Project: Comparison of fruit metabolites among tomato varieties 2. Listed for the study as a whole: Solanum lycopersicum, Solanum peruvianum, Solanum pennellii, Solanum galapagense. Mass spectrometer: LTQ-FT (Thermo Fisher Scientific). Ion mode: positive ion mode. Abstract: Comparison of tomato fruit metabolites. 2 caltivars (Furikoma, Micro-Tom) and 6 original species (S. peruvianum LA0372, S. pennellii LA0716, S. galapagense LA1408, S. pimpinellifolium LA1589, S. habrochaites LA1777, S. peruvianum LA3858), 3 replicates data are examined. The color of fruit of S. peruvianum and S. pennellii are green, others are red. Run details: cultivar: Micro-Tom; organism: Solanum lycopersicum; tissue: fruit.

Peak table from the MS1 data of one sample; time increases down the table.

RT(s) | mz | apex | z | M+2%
1091 | 540.940 | 1.1e4 | - | -
1091 | 324.207 | 1.1e4 | - | -
1091 | 269.813 | 1.0e4 | - | -
1091 | 1101.660 | 6.8e3 | - | -
1091 | 279.159 | 4.5e3 | - | -
1093 | 142.098 | 5.1e4 | - | -
1093 | 810.382 | 1.4e4 | - | -
1093 | 239.212 | 1.2e4 | - | -
1093 | 199.029 | 9.3e3 | - | -
1095 | 447.150 | 2.2e4 | - | -
1095 | 811.402 | 1.3e4 | - | -
1095 | 812.424 | 8.7e3 | - | -
1097 | 236.114 | 9.8e3 | - | -
1100 | 541.282 | 1.6e4 | - | -
1100 | 198.185 | 1.4e4 | - | -
1102 | 597.183 | 4.3e4 | - | -
1102 | 142.098 | 4.0e4 | - | -
1104 | 533.778 | 2.9e4 | - | -
1104 | 614.792 | 2.2e4 | - | -
1104 | 1228.544 | 1.3e4 | - | -
1104 | 325.113 | 1.3e4 | - | -
1106 | 635.258 | 1.5e4 | - | -
1108 | 619.213 | 3.9e4 | - | -
1108 | 295.103 | 3.6e4 | - | -
1108 | 818.915 | 1.2e4 | - | -
1108 | 610.304 | 6.4e3 | - | -
1110 | 235.176 | 5.5e3 | - | -
1112 | 790.443 | 6.2e4 | - | -
1112 | 457.150 | 1.6e4 | - | -
1112 | 143.118 | 1.2e4 | - | -
1114 | 142.098 | 5.1e4 | - | -
1114 | 377.042 | 4.9e4 | - | -
1117 | 447.150 | 6.6e4 | - | -
1117 | 355.103 | 5.0e4 | - | -
1119 | 1101.700 | 3.0e4 | - | -
1119 | 309.998 | 1.2e4 | - | -
1121 | 387.197 | 2.8e4 | - | -
1121 | 198.185 | 1.7e4 | - | -
1123 | 464.177 | 3.1e4 | - | -
1123 | 451.124 | 2.1e4 | - | -
1123 | 294.264 | 1.7e4 | - | -
1123 | 239.212 | 1.2e4 | - | -
1123 | 610.213 | 1.0e4 | - | -
1125 | 224.186 | 1.3e4 | - | -
1125 | 597.171 | 1.1e4 | - | -
1125 | 810.884 | 9.2e3 | - | -
1127 | 540.765 | 6.4e4 | - | -
1127 | 624.375 | 6.1e4 | - | -
1127 | 613.794 | 2.6e4 | - | -
1127 | 811.920 | 2.6e4 | - | -
1127 | 770.432 | 2.5e4 | - | -
1129 | 1118.724 | 2.1e4 | - | -
1129 | 382.030 | 1.3e4 | - | -
1131 | 609.270 | 6.1e4 | 1 | -
1131 | 810.398 | 2.6e4 | 2 | -
1131 | 810.434 | 1.0e4 | 2 | -
1131 | 540.604 | 7.1e3 | 3 | -
1133 | 353.143 | 2.4e4 | - | -
1133 | 224.186 | 1.5e4 | - | -
1133 | 195.088 | 1.1e4 | - | -
1133 | 811.904 | 4.9e3 | - | -
1135 | 613.177 | 3.6e4 | - | -
1135 | 239.212 | 1.4e4 | - | -
1135 | 1119.727 | 1.4e4 | - | -
1135 | 199.030 | 9.2e3 | - | -
1135 | 380.037 | 9.1e3 | - | -
1137 | 377.042 | 5.0e4 | - | -
1139 | 717.838 | 4.1e4 | - | -
1139 | 541.282 | 1.5e4 | - | -
1141 | 198.185 | 1.5e4 | - | -
1143 | 609.300 | 1.0e4 | - | -
1143 | 235.199 | 3.8e3 | - | -
1144 | 409.244 | 1.8e4 | - | -
1148 | 207.160 | 1.5e4 | - | -
1148 | 324.207 | 1.4e4 | - | -
1150 | 142.098 | 5.9e4 | - | -
1150 | 725.349 | 5.8e4 | - | -
1150 | 643.810 | 3.1e4 | - | -
1150 | 381.036 | 1.5e4 | - | -
1150 | 236.115 | 6.7e3 | - | -
1155 | 994.529 | 6.8e4 | - | -
1155 | 610.398 | 5.0e4 | - | -
1155 | 236.184 | 4.6e4 | - | -
1155 | 540.613 | 4.3e4 | 3 | -
1155 | 651.316 | 1.3e4 | - | -
1158 | 219.149 | 5.6e4 | - | -
1158 | 394.092 | 5.2e4 | - | -
1158 | 378.041 | 2.5e4 | - | -
1158 | 143.118 | 1.5e4 | - | -
1158 | 811.925 | 1.5e4 | - | -
1160 | 295.103 | 2.9e4 | - | -
1160 | 832.453 | 2.9e4 | - | -
1162 | 853.417 | 5.8e4 | 3 | -
1162 | 645.327 | 4.1e4 | - | -
1168 | 940.458 | 2.5e4 | - | -
1170 | 814.494 | 5.4e4 | 1 | -
1170 | 436.859 | 4.0e4 | - | -
1170 | 1108.571 | 3.1e4 | 1 | -
1170 | 1273.113 | 3.0e4 | - | -
1170 | 554.773 | 2.4e4 | - | -
1172 | 1270.842 | 7.0e4 | - | -
1172 | 569.789 | 6.8e4 | - | -
1172 | 976.521 | 6.6e4 | - | -
1172 | 619.214 | 6.5e4 | - | -
1172 | 1271.699 | 5.3e4 | 1 | -
1172 | 652.395 | 4.3e4 | - | -
1172 | 457.150 | 3.8e4 | - | -
1172 | 644.309 | 2.1e4 | - | -
1174 | 1271.948 | 5.3e4 | - | -
1174 | 249.206 | 2.8e4 | - | -
1174 | 325.114 | 2.6e4 | - | -
1176 | 509.299 | 3.7e4 | - | -
1180 | 1174.198 | 3.0e4 | - | -
1180 | 811.923 | 2.0e4 | - | -
1182 | 377.042 | 5.0e4 | - | -
1182 | 249.206 | 3.2e4 | - | -
1182 | 235.179 | 3.1e4 | - | -
1182 | 580.151 | 3.1e4 | - | -
1182 | 1102.707 | 1.9e4 | - | -
1182 | 207.159 | 1.1e4 | - | -
1184 | 142.098 | 5.8e4 | - | -
1184 | 521.130 | 5.0e4 | - | -
1184 | 581.188 | 3.8e4 | - | -
1184 | 828.441 | 3.7e4 | - | -
1184 | 266.233 | 3.1e4 | - | -
1185 | 376.043 | 2.4e4 | - | -
1185 | 818.416 | 1.1e4 | 2 | -
1185 | 810.437 | 9.8e3 | - | -
1187 | 551.141 | 6.1e4 | 1 | -
1187 | 557.134 | 5.7e4 | - | -
1187 | 728.198 | 2.8e4 | - | -
1187 | 533.251 | 2.3e4 | 1 | -
1187 | 534.776 | 2.0e4 | - | -
1190 | 378.040 | 2.4e4 | - | -
1190 | 810.901 | 1.8e4 | - | -
1190 | 469.355 | 1.7e4 | - | -
1190 | 198.186 | 1.5e4 | - | -
1190 | 324.208 | 1.2e4 | - | -
1192 | 142.098 | 6.0e4 | - | -
1192 | 490.229 | 5.7e4 | - | -
1192 | 294.264 | 1.8e4 | - | -
1192 | 1118.729 | 1.6e4 | - | -
1192 | 381.036 | 1.6e4 | - | -
1192 | 239.212 | 1.2e4 | - | -
1194 | 1050.555 | 5.3e4 | - | -
1194 | 989.317 | 3.8e4 | - | -
1195 | 523.131 | 5.4e4 | - | -
1195 | 554.782 | 4.2e4 | 2 | -
1195 | 599.227 | 1.5e4 | - | -
1200 | 308.001 | 1.1e4 | - | -
1204 | 630.640 | 1.5e4 | - | -
1206 | 612.212 | 1.0e4 | - | -
1207 | 1221.265 | 5.7e4 | - | -
1207 | 465.106 | 1.5e4 | - | -
1209 | 594.405 | 4.9e4 | - | -
1209 | 630.139 | 3.2e4 | - | -
1209 | 345.572 | 1.3e4 | - | -
1209 | 611.100 | 9.4e3 | - | -
1211 | 597.172 | 4.4e4 | - | -
1212 | 435.130 | 3.6e4 | - | -
1212 | 243.117 | 2.7e4 | - | -
1212 | 619.210 | 2.6e4 | - | -
1214 | 249.206 | 2.8e4 | - | -
1214 | 347.167 | 1.7e4 | - | -
1216 | 381.036 | 1.6e4 | - | -
1216 | 380.039 | 7.3e3 | - | -
1218 | 266.233 | 3.0e4 | - | -
1218 | 475.218 | 1.0e4 | - | -
1218 | 540.603 | 7.3e3 | - | -
1219 | 395.192 | 4.0e4 | - | -
1219 | 541.282 | 2.0e4 | - | -
1219 | 239.212 | 1.3e4 | - | -
1219 | 818.917 | 9.9e3 | - | -
1219 | 811.403 | 8.4e3 | - | -
1221 | 142.098 | 5.9e4 | - | -
1221 | 469.355 | 1.8e4 | - | -
1221 | 379.035 | 9.5e3 | - | -
1223 | 810.436 | 1.0e4 | 2 | -
1225 | 473.196 | 5.5e4 | - | -
1225 | 490.229 | 2.5e4 | - | -
1225 | 650.392 | 2.2e4 | - | -
1225 | 1106.543 | 1.9e4 | - | -
1225 | 143.118 | 1.2e4 | - | -
1227 | 236.184 | 4.5e4 | - | -
1227 | 610.214 | 7.2e3 | - | -
1229 | 294.264 | 1.4e4 | - | -
1232 | 525.778 | 5.0e4 | - | -
1232 | 373.141 | 5.0e4 | - | -
1232 | 1050.553 | 4.3e4 | - | -
1232 | 594.402 | 3.5e4 | - | -
1232 | 599.198 | 1.8e4 | - | -
1232 | 224.186 | 1.8e4 | - | -
1232 | 309.998 | 1.3e4 | - | -
1232 | 818.414 | 1.2e4 | - | -
1232 | 810.379 | 1.1e4 | 2 | -
1232 | 236.182 | 9.7e3 | - | -
1234 | 595.298 | 3.3e4 | - | -
1234 | 235.178 | 2.8e4 | - | -
1234 | 561.761 | 2.5e4 | - | -
1234 | 195.088 | 1.0e4 | - | -
1234 | 199.030 | 9.2e3 | - | -
1236 | 236.184 | 4.6e4 | - | -
1236 | 266.233 | 3.4e4 | - | -
1238 | 142.098 | 6.4e4 | - | -
1240 | 473.755 | 6.8e4 | 2 | -
1240 | 490.354 | 6.3e4 | - | -
1240 | 841.354 | 3.6e4 | - | -
1240 | 619.211 | 2.8e4 | - | -
1240 | 295.103 | 2.5e4 | - | -
1240 | 457.150 | 2.0e4 | - | -
1240 | 565.774 | 1.5e4 | - | -
1240 | 325.114 | 1.4e4 | - | -
1240 | 610.302 | 7.4e3 | - | -
1242 | 555.292 | 3.2e4 | - | -
1245 | 535.194 | 4.8e4 | - | -
1245 | 818.917 | 1.3e4 | - | -
1245 | 1103.707 | 1.2e4 | - | -
1245 | 143.118 | 1.2e4 | - | -
1247 | 381.036 | 1.6e4 | - | -
1247 | 380.040 | 7.1e3 | - | -
1247 | 610.213 | 6.4e3 | - | -
1249 | 619.260 | 1.8e4 | - | -
1249 | 1118.725 | 1.8e4 | - | -
1251 | 377.042 | 5.9e4 | - | -
1251 | 609.271 | 5.9e4 | - | -
1251 | 435.123 | 4.5e4 | - | -
1251 | 469.355 | 2.0e4 | - | -
1251 | 462.191 | 1.8e4 | - | -
1251 | 810.381 | 1.1e4 | - | -
1254 | 249.206 | 3.3e4 | - | -
1254 | 195.088 | 9.3e3 | - | -
1256 | 666.373 | 4.8e4 | - | -
1256 | 266.233 | 3.1e4 | - | -
1256 | 810.939 | 9.9e3 | - | -
1258 | 595.298 | 3.4e4 | - | -
1258 | 1119.731 | 1.3e4 | - | -
1262 | 473.203 | 4.2e4 | - | -
1262 | 465.097 | 3.3e4 | - | -
1265 | 839.341 | 2.1e4 | - | -
1271 | 207.159 | 1.2e4 | - | -
1274 | 1023.909 | 5.3e4 | - | -
1274 | 569.188 | 4.0e4 | - | -
1274 | 883.291 | 3.7e4 | - | -
1274 | 249.206 | 3.6e4 | - | -
1274 | 382.030 | 1.2e4 | - | -
1276 | 1046.558 | 5.2e4 | - | -
1276 | 540.947 | 4.2e4 | - | -
1276 | 252.087 | 2.6e4 | - | -
1276 | 198.185 | 1.5e4 | - | -
1276 | 540.939 | 9.1e3 | - | -
1281 | 1327.622 | 2.0e4 | 1 | -
1281 | 810.883 | 1.5e4 | - | -
1281 | 811.402 | 1.2e4 | - | -
1281 | 1103.705 | 1.1e4 | - | -
1283 | 427.197 | 4.2e4 | - | -
1283 | 871.471 | 3.2e4 | - | -
1283 | 457.156 | 2.3e4 | - | -
1283 | 595.385 | 2.3e4 | - | -
1283 | 1347.639 | 1.9e4 | - | -
1285 | 1329.639 | 7.0e4 | 1 | -
1285 | 1329.580 | 1.9e4 | - | -
1287 | 266.233 | 3.2e4 | - | -
1287 | 873.488 | 2.1e4 | - | -
1287 | 308.001 | 1.5e4 | - | -
1287 | 592.385 | 1.4e4 | - | -
1287 | 810.381 | 1.2e4 | - | -
1287 | 309.998 | 1.1e4 | - | -
1287 | 324.207 | 1.0e4 | - | -
1287 | 810.952 | 7.8e3 | - | -
1289 | 381.036 | 1.9e4 | - | -
1289 | 1048.537 | 1.6e4 | 1 | -
1291 | 204.105 | 5.7e4 | - | -
1291 | 1197.594 | 3.6e4 | 1 | -
1291 | 401.181 | 2.0e4 | - | -
1291 | 521.129 | 1.9e4 | - | -
1291 | 1123.680 | 1.0e4 | - | -
1293 | 142.098 | 6.4e4 | - | -
1293 | 379.039 | 5.7e4 | - | -
1293 | 245.132 | 5.3e4 | - | -
1293 | 1101.699 | 4.1e4 | - | -
1293 | 517.135 | 2.6e4 | - | -
1293 | 551.095 | 2.6e4 | - | -
1293 | 541.265 | 1.2e4 | - | -
1293 | 204.103 | 6.1e3 | - | -
1294 | 462.227 | 5.5e4 | - | -
1294 | 665.282 | 1.6e4 | - | -
1296 | 380.037 | 9.3e3 | - | -
1298 | 695.293 | 4.6e4 | - | -
1298 | 234.116 | 1.5e4 | - | -
1300 | 142.098 | 6.1e4 | - | -
1300 | 475.218 | 2.0e4 | - | -
1300 | 252.217 | 8.1e3 | - | -
1301 | 919.252 | 4.6e4 | - | -
1301 | 841.352 | 3.9e4 | - | -
1303 | 890.222 | 8.9e3 | - | -
1305 | 516.238 | 1.8e4 | - | -
1305 | 381.036 | 1.7e4 | - | -
1310 | 810.436 | 1.3e4 | 2 | -
1310 | 394.333 | 8.4e3 | - | -
1311 | 1346.867 | 4.9e4 | - | -
1311 | 610.274 | 2.5e4 | - | -
1311 | 207.159 | 1.3e4 | - | -
1313 | 781.330 | 4.2e4 | - | -
1315 | 249.206 | 3.2e4 | - | -
1315 | 1032.510 | 2.7e4 | - | -
1315 | 609.292 | 2.5e4 | - | -
1315 | 290.142 | 9.5e3 | - | -
1315 | 376.050 | 6.3e3 | - | -
1315 | 380.043 | 6.2e3 | - | -
1319 | 379.035 | 1.2e4 | - | -
1320 | 933.268 | 4.0e4 | - | -
1320 | 532.786 | 3.7e4 | 2 | -
1320 | 473.202 | 2.4e4 | - | -
1320 | 540.604 | 1.2e4 | - | -
1322 | 555.297 | 3.4e4 | - | -
1322 | 199.030 | 9.4e3 | - | -
1326 | 249.206 | 3.1e4 | - | -
1326 | 539.617 | 1.2e4 | - | -
1326 | 391.285 | 1.1e4 | - | -
1326 | 810.884 | 1.1e4 | - | -
1328 | 291.098 | 4.6e4 | - | -
1328 | 376.042 | 2.9e4 | - | -
1329 | 1118.726 | 2.5e4 | 1 | -
1329 | 224.186 | 1.7e4 | - | -
1329 | 309.998 | 1.0e4 | - | -
1331 | 199.030 | 9.7e3 | - | -
1333 | 457.148 | 2.1e4 | - | -
1333 | 207.159 | 1.0e4 | - | -
1335 | 740.463 | 6.8e4 | - | -
1335 | 619.211 | 5.2e4 | - | -
1335 | 1035.593 | 5.0e4 | - | -
1335 | 526.286 | 4.6e4 | - | -
1335 | 528.773 | 4.5e4 | - | -
1335 | 451.125 | 4.4e4 | - | -
1335 | 325.113 | 1.8e4 | - | -
1338 | 142.098 | 6.2e4 | - | -
1338 | 1092.564 | 3.5e4 | - | -
1338 | 541.282 | 2.0e4 | - | -
1340 | 376.034 | 5.5e4 | - | -
1340 | 249.206 | 3.1e4 | - | -
1342 | 1303.855 | 6.3e4 | - | -
1342 | 1304.524 | 3.3e4 | - | -
1342 | 1303.797 | 9.9e3 | - | -
1342 | 610.213 | 9.4e3 | - | -
1343 | 475.220 | 1.7e4 | - | -
1345 | 777.160 | 6.5e4 | - | -
1345 | 776.959 | 5.8e4 | - | -
1345 | 776.759 | 5.5e4 | - | -
1345 | 777.361 | 4.9e4 | - | -
1345 | 970.948 | 4.3e4 | - | -
1345 | 785.566 | 4.0e4 | - | -
1345 | 981.959 | 3.5e4 | - | -
1345 | 970.698 | 3.2e4 | 2 | -
1345 | 981.708 | 3.0e4 | 2 | -
1345 | 776.559 | 2.5e4 | - | -
1345 | 1043.411 | 1.4e4 | - | -
1345 | 612.211 | 1.3e4 | - | -
1347 | 785.966 | 6.0e4 | - | -
1347 | 923.290 | 2.7e4 | - | -
1349 | 1043.228 | 6.0e4 | - | -
1349 | 1133.758 | 1.4e4 | - | -
1349 | 683.199 | 1.3e4 | - | -
1350 | 597.182 | 1.6e4 | - | -
1352 | 540.613 | 6.2e4 | - | -
1352 | 451.125 | 5.7e4 | - | -
1352 | 611.288 | 2.6e4 | - | -
1352 | 451.118 | 1.2e4 | - | -
1352 | 540.939 | 1.1e4 | - | -
1354 | 820.172 | 3.8e4 | - | -
1354 | 820.372 | 3.5e4 | - | -
1354 | 819.971 | 3.4e4 | - | -
1354 | 207.159 | 8.5e3 | - | -
1356 | 199.030 | 1.2e4 | - | -
1356 | 236.177 | 4.8e3 | - | -
1358 | 1010.458 | 6.6e4 | 2 | -
1358 | 808.367 | 6.4e4 | 1 | -
1358 | 1010.209 | 3.0e4 | - | -
1358 | 517.135 | 2.2e4 | - | -
1358 | 198.185 | 1.7e4 | - | -
1358 | 382.030 | 1.1e4 | - | -
1360 | 465.134 | 2.8e4 | - | -
1360 | 1101.663 | 6.7e3 | - | -
1362 | 235.183 | 2.9e4 | - | -
1362 | 143.118 | 1.2e4 | - | -
1362 | 810.449 | 5.6e3 | - | -
1364 | 142.098 | 6.1e4 | - | -
1366 | 609.270 | 7.0e4 | - | -
1366 | 1102.703 | 2.8e4 | - | -
1368 | 1123.680 | 1.2e4 | - | -
1368 | 1139.656 | 1.1e4 | - | -
1370 | 741.354 | 1.7e4 | - | -
1370 | 224.186 | 1.6e4 | - | -
1370 | 239.212 | 1.5e4 | - | -
1370 | 195.088 | 1.1e4 | - | -
1370 | 595.294 | 7.1e3 | - | -
1372 | 266.233 | 3.5e4 | - | -
1372 | 541.282 | 2.5e4 | - | -
1372 | 1118.726 | 2.4e4 | 1 | -
1372 | 610.213 | 8.0e3 | - | -
1374 | 207.159 | 1.2e4 | - | -
